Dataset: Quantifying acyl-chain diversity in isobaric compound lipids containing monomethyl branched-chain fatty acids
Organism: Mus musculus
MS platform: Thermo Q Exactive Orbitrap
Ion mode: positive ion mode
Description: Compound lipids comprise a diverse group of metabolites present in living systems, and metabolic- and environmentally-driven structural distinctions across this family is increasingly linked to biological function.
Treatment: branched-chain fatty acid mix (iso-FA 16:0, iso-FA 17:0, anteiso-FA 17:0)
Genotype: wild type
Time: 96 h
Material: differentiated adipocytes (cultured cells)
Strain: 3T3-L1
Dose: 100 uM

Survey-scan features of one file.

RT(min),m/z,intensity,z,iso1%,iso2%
23.35,807.6470,4.4e5,1,58,18
23.35,874.6817,2.2e5,1,28,-
23.37,814.6920,1.1e6,1,60,-
23.37,840.7078,8.0e5,1,68,-
23.37,819.6487,3.1e5,1,65,-
23.40,896.7458,2.4e5,-,-,-
23.40,885.7500,2.2e5,1,48,-
23.41,839.6667,3.2e5,-,-,-
23.41,833.5846,2.3e5,1,51,-
23.43,817.6103,1.7e6,1,57,17
23.43,840.6809,9.7e5,1,63,-
23.45,878.7238,4.4e5,1,72,-
23.45,852.7080,3.6e5,1,55,89
23.45,827.5898,2.4e5,-,-,-
23.45,859.7311,2.2e5,-,-,-
23.45,854.7779,2.2e5,1,68,-
23.47,493.4248,8.6e5,1,36,-
23.47,894.7382,4.9e5,-,-,-
23.47,565.5186,2.1e5,-,-,-
23.48,785.6058,1.1e6,1,58,21
23.48,1568.3053,4.8e5,1,131,53
23.48,837.6180,2.4e5,1,43,-
23.50,519.4402,1.6e6,1,40,-
23.50,547.4715,1.0e6,1,38,-
23.50,853.6058,5.3e5,1,65,35
23.50,1542.2899,5.0e5,1,120,63
23.50,873.6803,4.0e5,-,-,-
23.51,521.4569,4.4e5,1,39,-
23.51,1516.2728,3.6e5,1,105,56
23.51,863.6345,3.6e5,1,42,-
23.51,467.4093,2.9e5,1,35,-
23.54,871.6784,5.5e5,1,62,-
23.54,465.3934,3.5e5,1,31,-
23.54,1491.2611,2.2e5,1,57,-
23.56,840.7076,9.1e5,1,56,-
23.56,759.5895,5.4e5,1,53,22
23.56,369.3356,2.4e5,1,23,-
23.57,845.6616,2.2e5,-,-,-
23.61,430.2429,2.5e5,-,-,-
23.63,872.7702,6.5e5,1,53,-
23.63,837.6375,5.6e5,1,61,24
23.63,858.7560,5.4e5,1,50,-
23.63,900.8028,4.2e5,1,69,22
23.63,883.7397,3.7e5,-,-,-
23.63,783.7224,2.8e5,1,25,-
23.64,465.3763,1.8e6,-,-,-
23.64,717.5995,7.6e5,1,43,16
23.64,886.7866,5.5e5,1,62,-
23.64,439.3777,2.9e5,1,25,-
23.64,887.6936,2.4e5,1,62,-
23.66,391.2625,2.8e5,-,-,-
23.67,828.7064,8.6e5,1,53,-
23.69,774.6087,3.1e5,-,-,-
23.73,897.6934,1.2e6,1,60,19
23.73,871.6778,4.8e5,1,61,-
23.73,920.7680,4.2e5,1,59,-
23.73,913.6669,2.3e5,1,68,-
23.74,494.4107,3.4e5,-,-,-
23.76,1572.3265,3.4e5,-,-,-
23.76,869.6220,2.1e5,-,-,-
23.77,1596.3355,3.0e5,1,100,79
23.79,533.4558,1.4e6,1,35,-
23.79,547.4714,6.8e5,-,-,-
23.79,867.6209,3.5e5,-,-,-
23.79,391.3050,2.5e5,-,-,-
23.80,507.4401,1.1e6,1,36,-
23.80,1570.3196,5.3e5,1,111,-
23.80,561.4868,3.4e5,1,43,-
23.80,481.4247,2.7e5,1,27,-
23.80,877.6495,2.6e5,1,71,-
23.82,535.4720,6.5e5,1,36,-
23.82,519.4401,5.6e5,-,-,-
23.82,868.6245,3.2e5,-,-,-
23.82,804.6445,3.1e5,-,-,-
23.82,493.4246,2.8e5,-,-,-
23.82,842.6097,2.4e5,1,75,-
23.83,1544.3060,4.9e5,1,106,74
23.83,1518.2898,3.3e5,1,88,45
23.84,799.6209,1.6e6,1,50,23
23.84,847.6780,1.1e6,1,62,27
23.84,773.6050,5.1e5,-,-,-
23.84,851.6337,2.3e5,-,-,-
23.86,854.7225,1.4e6,1,57,-
23.86,859.6781,3.0e5,1,81,55
23.86,841.6054,2.9e5,-,-,-
23.86,884.7689,2.2e5,-,-,-
23.87,778.7501,2.7e5,-,-,-
23.89,731.6157,6.6e5,1,50,11
23.89,918.7535,2.9e5,-,-,-
23.93,901.7102,4.1e5,1,43,-
23.93,851.6539,3.1e5,1,50,-
23.95,887.7900,3.0e5,-,-,-
23.95,898.7804,2.6e5,1,52,-
23.95,797.7394,2.4e5,-,-,-
23.96,896.7599,1.7e6,1,50,-
23.96,835.6779,1.5e6,1,57,19
23.96,900.8018,4.8e5,1,59,-
23.96,889.6666,3.5e5,1,67,-
23.96,924.8003,3.3e5,1,76,-
23.96,938.8173,3.2e5,1,89,57
23.96,912.8012,2.7e5,-,-,-
23.97,910.7867,3.4e5,1,55,-
23.97,900.7128,3.2e5,-,-,-
23.97,952.8315,3.0e5,1,60,35
23.99,796.7338,5.9e5,-,-,-
23.99,787.6217,5.8e5,1,57,31
24.00,549.4873,5.4e5,-,-,-
24.00,911.7082,3.7e5,-,-,-
24.00,745.6306,3.6e5,1,58,-
24.00,852.7953,2.3e5,-,-,-
24.02,906.7545,1.6e6,1,68,32
24.03,891.6667,5.5e5,1,41,-
24.03,458.3471,2.1e5,-,-,-
24.06,881.6339,7.1e5,1,69,-
24.06,885.6925,6.0e5,1,86,-
24.06,311.2572,4.4e5,-,-,-
24.06,237.2206,3.7e5,-,-,-
24.07,801.6953,1.8e6,1,44,24
24.07,819.6604,1.5e6,-,-,-
24.07,634.4524,3.5e5,-,-,-
24.09,796.7189,1.8e6,-,-,-
24.09,859.7517,1.2e6,-,-,-
24.09,204.6791,5.8e5,-,-,-
24.09,722.5045,3.1e5,-,-,-
24.09,204.9300,2.7e5,-,-,-
24.10,792.6084,7.8e5,-,-,-
24.10,533.4562,4.8e5,-,-,-
24.10,590.4255,3.5e5,-,-,-
24.13,775.6813,8.3e5,-,-,-
24.13,219.2104,2.6e5,-,-,-
24.15,1572.3351,1.7e6,1,115,77
24.15,495.4401,1.1e6,1,37,-
24.15,1546.3171,9.8e5,1,86,45
24.15,493.4244,9.7e5,1,42,-
24.15,575.5018,6.8e5,-,-,-
24.15,788.6257,5.0e5,-,-,-
24.15,628.3740,4.2e5,1,40,-
24.15,883.6387,2.9e5,-,-,-
24.15,892.6663,2.7e5,-,-,-
24.16,855.6205,4.2e5,-,-,-
24.16,321.2053,2.3e5,-,-,-
24.18,874.6961,4.6e5,-,-,-
24.18,835.6760,4.5e5,-,-,-
24.18,811.7549,4.1e5,-,-,-
24.18,546.3996,3.5e5,-,-,-
24.18,880.7928,2.8e5,-,-,-
24.18,1521.3059,2.6e5,-,-,-
24.19,914.8154,1.3e6,-,-,-
24.19,928.8306,9.2e5,-,-,-
24.19,787.6216,7.1e5,-,-,-
24.19,480.3949,5.8e5,-,-,-
24.19,523.4720,5.6e5,-,-,-
24.19,573.4868,5.0e5,-,-,-
24.19,926.8148,2.7e5,-,-,-
24.20,745.6299,5.5e5,1,76,-
24.22,797.7384,3.2e5,-,-,-
24.23,915.8185,8.0e5,-,-,-
24.23,865.6671,6.8e5,1,63,28
24.23,929.8340,4.6e5,1,59,-
24.23,467.4089,4.5e5,-,-,-
24.23,551.5015,2.2e5,-,-,-
24.25,886.7876,8.0e5,-,-,-
24.25,429.2393,3.1e5,1,43,-
24.26,900.8008,1.0e6,1,58,-
24.28,391.2570,3.1e5,-,-,-
24.28,438.3479,3.0e5,-,-,-
24.29,861.6923,9.0e5,1,60,-
24.29,887.7109,8.6e5,1,60,26
24.29,1586.3518,4.1e5,1,72,48
24.29,1612.3649,3.4e5,1,100,86
24.29,911.7760,3.3e5,-,-,-
24.29,1560.3334,2.7e5,1,101,-
24.29,912.7968,2.7e5,-,-,-
24.29,791.6969,2.6e5,-,-,-
24.29,877.6681,2.2e5,-,-,-
24.29,952.8297,2.1e5,1,75,-
24.30,764.6754,2.5e5,-,-,-
24.30,938.8152,2.3e5,-,-,-
24.30,940.8306,2.2e5,-,-,-
24.32,780.6315,3.7e5,-,-,-
24.33,802.6381,5.2e5,1,36,-
24.33,391.3098,2.8e5,-,-,-
24.33,839.7832,2.5e5,-,-,-
24.35,925.7228,5.8e5,1,76,-
24.35,564.5058,3.5e5,-,-,-
24.35,577.5182,2.6e5,-,-,-
24.35,1639.3835,2.6e5,-,-,-
24.36,537.4866,3.1e5,-,-,-
24.38,950.8161,2.8e5,-,-,-
24.39,1652.3986,8.9e5,1,104,60
24.39,863.6874,5.5e5,1,66,-
24.39,466.3793,3.7e5,-,-,-
24.39,897.6558,3.6e5,-,-,-
24.41,899.7062,1.6e6,1,56,-
24.41,880.7143,4.7e5,-,-,-
24.41,208.1831,3.3e5,-,-,-
24.41,237.2205,2.3e5,-,-,-
24.42,789.6981,8.6e5,-,-,-
24.42,815.7093,6.2e5,-,-,-
24.43,856.6733,2.3e5,-,-,-
